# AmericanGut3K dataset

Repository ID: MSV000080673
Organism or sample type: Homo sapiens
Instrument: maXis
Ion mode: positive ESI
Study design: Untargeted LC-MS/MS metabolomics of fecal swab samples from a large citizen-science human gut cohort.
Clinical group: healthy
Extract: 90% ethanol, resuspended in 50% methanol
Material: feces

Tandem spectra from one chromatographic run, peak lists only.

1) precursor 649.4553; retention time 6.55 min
133.0863:5
155.0029:5
177.1159:7
189.1599:5
295.1720:6
309.2840:5
325.2660:11
335.2559:5
511.3739:5
531.3000:8
532.2939:5
591.3189:8
593.3408:6
646.4297:8
647.3313:11
647.3959:15
647.4427:9
649.4503:100

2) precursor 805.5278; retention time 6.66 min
87.0449:3
95.0864:3
131.0857:3
133.0868:2
143.0830:3
221.1451:3
307.2620:2
325.2734:3
326.2775:3
507.2678:4
689.3901:4
691.3546:3
749.4082:4
751.3950:3
801.5928:4
802.5887:2
803.5615:3
805.5274:100

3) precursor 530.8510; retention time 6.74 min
80.0542:5
89.0599:9
117.0886:4
133.0855:15
166.0886:3
199.0950:3
219.1240:3
255.2327:100
256.2364:21
457.2757:6
522.8540:4
529.3071:19

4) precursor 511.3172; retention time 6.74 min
89.0607:13
117.0930:3
133.0849:8
134.0862:3
177.1117:6
221.1332:3
227.2027:12
255.2323:84
256.2342:14
257.2447:6
500.3247:7
509.3375:4
511.3171:100

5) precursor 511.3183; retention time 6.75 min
89.0601:7
117.0922:2
133.0854:7
155.1028:3
177.1121:5
221.1424:4
227.2002:18
255.2301:62
256.2349:12
257.2388:2
395.2252:2
500.3184:3
508.8215:3
509.3170:4
511.3193:100

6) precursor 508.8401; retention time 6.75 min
89.0600:14
133.0882:4
177.1137:4
210.1178:3
227.2002:26
255.2318:100
256.2375:10
500.3299:3
507.2847:4
508.8385:4

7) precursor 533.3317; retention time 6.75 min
89.0591:10
131.0656:4
210.1156:5
211.1185:4
227.2003:5
232.1289:4
255.2326:52
256.2356:15
307.2588:3
325.2706:4
337.2309:3
413.2903:4
522.3417:7
530.3004:7
530.8422:5
531.2916:5
531.3849:45
533.3334:100

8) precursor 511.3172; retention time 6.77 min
89.0573:3
95.0838:2
117.0945:5
155.0980:2
177.1119:6
211.2026:3
221.1381:2
227.2004:40
228.2071:6
255.2312:47
256.2320:12
257.2365:2
500.3221:4
500.8255:2
508.3014:2
508.8412:5
509.2996:4
511.3170:100

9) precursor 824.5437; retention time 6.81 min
255.2320:3
256.2347:2
595.3326:2
820.5900:1
824.5429:100

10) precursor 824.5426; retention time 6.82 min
255.2314:3
256.2357:2
595.3327:2
820.5901:2
821.5992:2
824.5431:100

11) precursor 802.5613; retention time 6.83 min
89.0597:6
133.0856:8
177.1112:4
255.2319:100
256.2349:16
802.5604:7

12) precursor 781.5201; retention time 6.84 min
779.5133:100
781.5204:10

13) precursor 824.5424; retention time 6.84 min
255.2333:3
256.2387:3
595.3309:2
820.5861:2
821.5264:1
824.5428:100

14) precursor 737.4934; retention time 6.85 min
735.4872:100
737.4943:11

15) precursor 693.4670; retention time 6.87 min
691.4611:100
693.4666:11

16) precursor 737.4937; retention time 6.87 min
735.4865:100
737.4934:11

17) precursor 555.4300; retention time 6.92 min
255.2321:100
256.2352:16
537.3999:14
538.4021:5
555.4288:6

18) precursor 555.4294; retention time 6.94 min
255.2318:100
256.2357:17
537.3998:15
538.4023:4
555.4290:6

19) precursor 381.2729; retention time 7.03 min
87.0451:88
116.0779:85
121.0699:100
149.1284:79
163.1134:76
163.1462:85
168.1741:73
171.1404:79
280.2332:73
364.2825:79
379.2610:61

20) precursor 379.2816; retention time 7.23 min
117.0572:43
133.0831:45
179.0868:47
194.1960:32
196.1262:38
211.1360:35
221.0963:42
223.0762:28
227.2038:100
228.2031:82
282.9312:58
346.2496:48
361.2925:33
363.2847:27
377.1521:37

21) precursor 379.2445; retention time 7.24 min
175.0944:4
187.0864:4
212.9114:5
227.2031:11
229.2057:3
375.4163:3
377.3118:4
379.2460:100

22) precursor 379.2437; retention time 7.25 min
87.0450:5
179.1220:6
225.9262:3
227.1877:12
229.2030:4
243.2196:4
259.2444:5
285.2085:5
303.2273:5
315.0232:3
318.7657:6
341.7843:4
344.0872:4
349.3233:4
377.1315:5
377.2079:4
377.3088:6
379.2450:100

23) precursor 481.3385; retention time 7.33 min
87.0453:6
89.0593:20
117.0881:4
124.0817:5
133.0853:13
168.1075:4
177.1134:4
199.1296:3
221.1384:5
283.2637:100
284.2648:14
285.2706:4
479.3279:4

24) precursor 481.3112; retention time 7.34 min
87.0434:3
89.0600:12
90.0612:3
109.1013:3
124.0798:4
133.0850:21
155.1001:3
177.1178:8
221.1358:7
239.2380:6
283.2643:81
284.2674:17
481.3061:100

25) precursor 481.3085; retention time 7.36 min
89.0600:12
133.0860:11
155.0987:2
175.0971:2
177.1113:5
221.1405:2
239.2369:3
283.2637:47
284.2658:9
481.3075:100

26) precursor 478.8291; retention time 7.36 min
89.0596:9
133.0860:19
177.1130:7
188.1032:3
221.1383:3
239.2378:4
283.2642:100
284.2635:19

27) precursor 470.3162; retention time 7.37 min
144.0791:4
188.0990:3
210.1197:7
239.2365:12
283.2629:100
284.2677:25
285.2781:5
331.1762:4
467.2865:4
467.3652:3
470.3200:6

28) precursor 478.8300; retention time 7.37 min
85.1010:5
89.0591:5
109.0983:4
133.0853:15
166.0923:5
171.1363:3
177.1136:14
191.1474:3
199.1702:5
200.1751:6
219.1747:4
232.1334:4
239.2280:4
255.2312:5
283.2629:100
284.2666:15
285.2730:5
437.2316:4

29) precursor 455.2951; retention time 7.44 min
111.1173:6
121.1000:9
133.0857:9
153.0039:9
154.0844:9
165.0929:8
201.1635:5
210.0554:8
260.1488:7
283.2571:6
307.2555:9
348.8195:6
349.2270:6
381.3076:12
424.2812:6
452.3264:6
453.3208:17
455.2939:100

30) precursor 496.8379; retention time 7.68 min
144.0779:7
160.1238:6
178.8718:6
199.1255:10
203.1233:8
234.1698:7
239.1529:7
363.8211:6
416.6521:7
451.6911:7
454.4012:8
455.2642:6
463.7478:8
485.8543:8
494.3961:20
494.5634:9
495.3262:100
496.8440:13

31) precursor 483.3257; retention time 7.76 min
86.1047:4
98.1055:4
145.0878:4
187.0591:5
233.1185:5
286.9228:4
298.1856:6
315.9740:4
319.1563:4
351.2937:5
387.0039:4
443.2809:6
464.1687:4
466.3884:5
473.0479:5
480.8505:4
481.3513:94
483.3293:100

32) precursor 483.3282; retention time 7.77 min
86.0608:2
87.0470:2
88.0497:2
107.0731:3
133.0836:2
135.1172:3
227.1772:3
248.1746:2
362.3089:2
381.3244:2
387.0197:3
392.3103:2
439.7289:2
449.4323:2
479.6615:3
481.2782:3
481.3507:56
483.3313:100

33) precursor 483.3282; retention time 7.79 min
95.0829:6
107.0719:6
116.0690:5
117.0925:5
149.1285:5
153.1265:4
177.9666:5
199.1699:7
254.9532:4
372.3631:4
419.0518:3
422.3027:4
463.3700:3
465.3685:4
480.3579:5
481.2426:4
481.3507:100
483.3281:47

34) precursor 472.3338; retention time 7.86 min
89.0229:9
96.0925:9
102.0692:11
118.0949:16
133.0849:12
171.1382:100
172.1416:8
177.1145:11
177.1628:10
199.1701:42
221.1355:11
227.1992:44
228.1984:9
263.1894:11
294.0668:8
469.2457:10
469.3523:72
470.3580:18

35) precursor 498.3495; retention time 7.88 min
81.0687:4
89.0596:28
111.0727:3
133.0852:25
134.0934:3
177.1125:10
219.1238:3
221.1370:5
311.2953:100
312.2983:38
495.3287:10
495.8264:15
496.3285:4
496.8350:4
498.3469:24

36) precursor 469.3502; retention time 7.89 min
95.0827:2
124.1393:2
125.1339:2
127.1460:3
208.9182:3
227.1952:3
267.2569:2
311.2956:21
371.0454:3
395.4383:3
427.3113:2
434.3139:3
466.3214:2
466.3761:2
466.5301:8
467.3336:5
467.5363:5
469.3497:100

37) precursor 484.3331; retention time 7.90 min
89.0602:5
123.1141:4
133.0861:8
144.0793:5
166.0923:7
267.2663:5
311.2079:3
311.2950:100
312.3003:20
351.1958:5
481.3578:3

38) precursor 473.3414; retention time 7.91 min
87.0429:3
89.0598:18
133.0846:21
177.1115:18
227.1982:3
265.1672:4
311.2950:100
312.2999:22
471.3279:6

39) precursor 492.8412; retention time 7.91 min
89.0596:14
133.0857:14
175.0943:3
177.1121:10
267.2685:4
311.2407:3
311.2950:100
312.2953:13

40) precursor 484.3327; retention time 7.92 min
89.0592:7
109.1011:4
133.0867:3
144.0766:4
267.2673:8
268.2666:5
311.2378:3
311.2936:100
312.2979:23
313.3004:4

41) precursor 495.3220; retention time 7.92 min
83.0847:3
89.0596:14
102.0673:4
133.0850:13
134.0916:3
155.0982:4
175.0987:3
177.1114:10
221.1386:3
267.2739:6
311.2947:87
312.2961:20
415.2529:3
495.3232:100

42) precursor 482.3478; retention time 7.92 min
83.0864:3
87.0441:4
89.0585:4
109.0997:7
133.0865:4
188.1057:4
221.1512:4
267.2667:8
311.2424:3
311.2950:100
312.2980:29
313.2992:6
457.2782:4
463.4074:8

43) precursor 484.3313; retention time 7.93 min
89.0596:5
109.1029:5
117.0946:3
133.0857:9
144.0774:3
166.0938:6
188.1061:3
210.1184:3
267.2666:4
311.2949:100
312.2987:20
313.2972:7
343.2408:3
351.2029:4
481.2726:3
481.3553:4

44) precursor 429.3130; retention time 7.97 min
83.0836:18
89.0597:38
95.0875:13
109.1000:11
119.0816:9
133.0838:29
134.9301:8
137.1315:9
171.1346:8
175.0982:11
177.1118:11
197.0169:8
311.2937:100
311.3524:11
312.3010:19
353.2165:7
413.3073:8
427.3017:9

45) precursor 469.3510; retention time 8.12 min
95.0833:9
222.1266:7
233.1851:10
239.1526:7
246.1343:8
264.9706:7
283.2608:7
303.1736:11
310.2575:8
361.1945:9
413.3419:7
417.3767:7
466.3595:8
466.5301:17
467.3636:10
467.4527:10
467.5372:15
469.3461:100

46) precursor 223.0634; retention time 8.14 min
125.9662:34
132.9639:31
135.0487:33
155.9739:18
177.9488:24
181.1025:31
182.9641:32
191.0074:16
192.0073:18
200.9709:76
201.9736:24
207.0383:33
209.0133:61
210.0113:17
215.0745:25
223.0608:100

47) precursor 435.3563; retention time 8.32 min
98.9837:100
116.9938:6
267.1753:7

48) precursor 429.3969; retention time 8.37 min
109.1009:100
110.1048:8
127.1108:13
165.0890:5
194.9943:4
196.9928:4
198.9897:5
214.9902:4
237.1612:3
393.3711:12
394.3694:4
411.3814:9
427.2545:14
427.3064:5

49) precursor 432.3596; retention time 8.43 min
83.0853:5
98.9836:51
109.1042:8
116.9945:9
150.8443:5
151.0728:7
152.0795:9
164.0830:19
164.1066:6
189.0939:12
190.1003:7
191.1061:99
192.1087:13
267.1748:5
296.3034:5
414.3360:6
415.3502:7
432.3573:100

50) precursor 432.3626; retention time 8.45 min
81.0696:10
85.1015:5
95.0883:6
98.9850:100
116.9985:8
128.0630:6
149.0609:5
152.0648:6
164.0869:22
165.0623:6
189.0917:16
191.1053:41
192.1145:5
213.0045:7
325.3138:10
415.3578:11
430.2750:5
432.3599:32

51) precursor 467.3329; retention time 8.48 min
89.0571:11
95.0803:5
123.1141:8
126.0203:10
133.0995:5
155.0126:6
192.1089:7
213.1749:7
217.1444:9
227.0267:6
227.2025:24
264.2755:6
277.7948:6
288.1265:5
297.2810:6
314.2674:6
417.7697:7
467.3365:100

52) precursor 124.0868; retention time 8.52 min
123.0898:12
124.0414:3
124.0867:100

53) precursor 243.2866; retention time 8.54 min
85.1001:35
149.1317:7
175.0271:6
198.1936:7
240.2960:8
243.2863:100

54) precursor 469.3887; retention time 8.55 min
84.0887:6
135.1222:6
177.1105:6
193.1261:6
228.2079:5
233.8051:4
299.2599:4
365.1907:4
408.2393:5
425.9554:7
426.6785:7
451.9560:4
465.7463:5
466.4968:5
466.5354:29
467.3391:26
467.5331:19
469.3841:100

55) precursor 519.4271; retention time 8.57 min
84.0430:6
87.0439:5
103.0736:8
117.0848:6
171.1322:6
175.1312:12
207.1074:5
233.1824:6
244.1607:6
299.0648:5
311.2963:100
311.9657:5
312.2668:6
312.2980:37
389.2406:4
516.4359:6
517.3422:21
517.3996:5

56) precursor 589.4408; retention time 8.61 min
101.0948:20
115.0817:19
115.1116:92
117.0925:71
173.1540:86
175.1348:85
186.1268:42
191.1213:43
206.9726:28
227.1998:100
228.2054:20
309.2788:19
310.3143:49
311.2985:24
558.0213:43
586.0438:54
586.9119:26
587.4161:41

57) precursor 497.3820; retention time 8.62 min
81.0714:3
87.0454:2
97.0998:2
98.9854:4
159.0689:2
160.0757:24
161.0772:6
171.0871:1
203.1839:2
227.1951:2
245.0780:2
363.3085:2
377.2066:2
468.1957:2
469.0720:2
494.5360:3
494.5695:5
497.3824:100

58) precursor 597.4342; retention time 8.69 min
594.4859:1
597.4337:100

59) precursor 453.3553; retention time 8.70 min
98.9806:6
140.1114:4
141.1292:4
175.1482:3
195.0785:4
204.0004:3
217.1125:5
227.2106:5
259.9299:3
269.1462:4
270.3246:2
451.1758:4
453.3556:100

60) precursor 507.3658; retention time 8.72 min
90.9760:3
98.9836:2
115.0755:2
131.0687:2
131.0895:2
133.0811:2
170.1132:2
175.0966:3
227.2049:5
256.2603:2
311.3000:3
322.6657:2
325.1542:2
337.2689:2
458.2773:2
490.9328:3
504.3419:2
507.3647:100

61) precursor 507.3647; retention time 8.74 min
87.0436:7
117.0888:4
227.2010:3
228.2041:3
255.2671:2
283.1721:2
311.2949:2
328.1942:3
353.0545:2
381.1263:2
449.3349:2
487.3695:3
490.4137:2
504.2809:3
505.3224:3
505.4312:2
505.8120:2
507.3635:100

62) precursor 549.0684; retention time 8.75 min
115.0755:16
117.0882:50
137.1059:28
146.1085:17
157.1227:15
175.1347:43
199.1724:92
227.2003:100
228.2155:23
233.1730:26
234.1941:17
251.1875:17
297.2511:19
311.2924:65
312.3000:31
351.2596:14
493.9987:17
547.3371:18

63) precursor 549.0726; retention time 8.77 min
97.0676:10
108.0940:13
117.0900:78
171.1401:37
175.1317:47
175.1770:12
176.1195:10
199.1657:62
227.2023:100
233.1723:12
255.2307:12
256.2404:18
262.2657:10
311.2940:18
546.3984:10
546.4817:11
546.8842:9
547.2878:10

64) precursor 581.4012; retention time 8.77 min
113.0878:6
117.0810:7
122.0335:6
137.0969:9
165.0905:100
166.0945:27
187.0415:6
206.9696:5
245.9428:7
255.1935:6
279.2898:6
291.2202:7
311.2939:6
316.1857:6
429.3684:19
562.5092:8
579.3957:6
579.8596:6

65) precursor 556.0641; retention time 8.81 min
81.0324:18
117.0909:40
137.1113:9
146.1126:9
175.1359:21
182.2327:6
186.1263:34
227.2026:9
233.1746:16
244.1729:7
331.2031:6
349.2607:8
407.2973:6
429.2863:8
545.3770:6
553.4066:100
554.3708:8
554.4139:41

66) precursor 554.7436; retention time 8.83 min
81.0318:14
87.0455:30
99.0788:17
115.0774:16
117.0908:100
157.1010:23
175.1343:80
176.1376:23
186.1243:33
204.1514:17
215.1473:74
227.1983:14
233.1765:40
234.8369:14
237.2293:15
244.1623:16
291.2115:36
545.3657:12

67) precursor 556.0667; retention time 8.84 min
81.0322:12
117.0906:86
146.1125:13
157.1049:24
159.1372:12
166.1297:14
175.1332:100
186.1219:40
204.1533:14
215.1457:47
227.1991:13
233.1770:32
291.2156:11
292.2242:11
308.2506:11
371.2335:13
389.2471:13
554.4055:12

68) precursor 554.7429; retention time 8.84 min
79.0220:10
81.0322:12
115.0697:8
117.0910:100
175.1337:45
186.1240:33
198.9159:10
215.1441:12
227.2008:20
233.1717:14
244.1663:13
273.1856:9
291.2161:15
360.2505:9
429.2807:9
435.2350:9
447.2914:13
487.3206:14

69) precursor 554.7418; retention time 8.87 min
81.0309:47
99.0778:9
117.0908:100
146.1124:17
175.1349:41
186.1240:26
204.1501:17
215.1485:14
221.1593:9
227.1995:21
233.1743:22
242.1621:9
291.2123:17
398.7937:11
487.3068:12
503.3239:10
552.3546:10
552.5372:11

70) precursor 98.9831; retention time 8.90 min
80.9754:16
98.9855:100

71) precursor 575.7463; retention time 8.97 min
99.0795:13
117.0902:88
165.1602:13
175.1341:100
186.1212:43
215.1443:22
233.1775:35
234.1700:17
234.8381:14
244.1714:13
285.1839:11
349.2580:12
371.2425:14
441.3808:13
505.3338:13
527.3531:12
558.4585:12
573.3741:16

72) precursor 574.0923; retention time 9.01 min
81.0314:25
108.0881:8
115.0767:12
117.0909:100
118.0929:15
119.0799:10
175.1338:31
186.1267:30
215.1480:15
233.1762:33
234.1865:12
244.1613:10
273.1957:9
291.2194:14
331.2282:10
390.2576:9
572.0292:19
572.4258:11

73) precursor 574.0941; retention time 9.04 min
81.0297:14
87.0439:12
99.0780:11
115.0746:19
117.0906:100
137.1054:14
146.1140:12
175.1318:53
176.1371:11
186.1230:35
233.1771:53
244.1711:17
273.1867:15
291.2108:14
331.2255:14
488.3167:12
505.3409:11
571.4155:11

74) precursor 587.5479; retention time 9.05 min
117.0899:10
175.1330:4
227.1969:3
243.9451:4
245.9406:3
283.2840:3
302.2147:3
309.9517:3
414.9722:3
475.1652:4
475.1928:3
475.9807:4
476.1856:5
558.0139:10
585.4220:4
585.4957:5
586.0471:31
587.5504:100
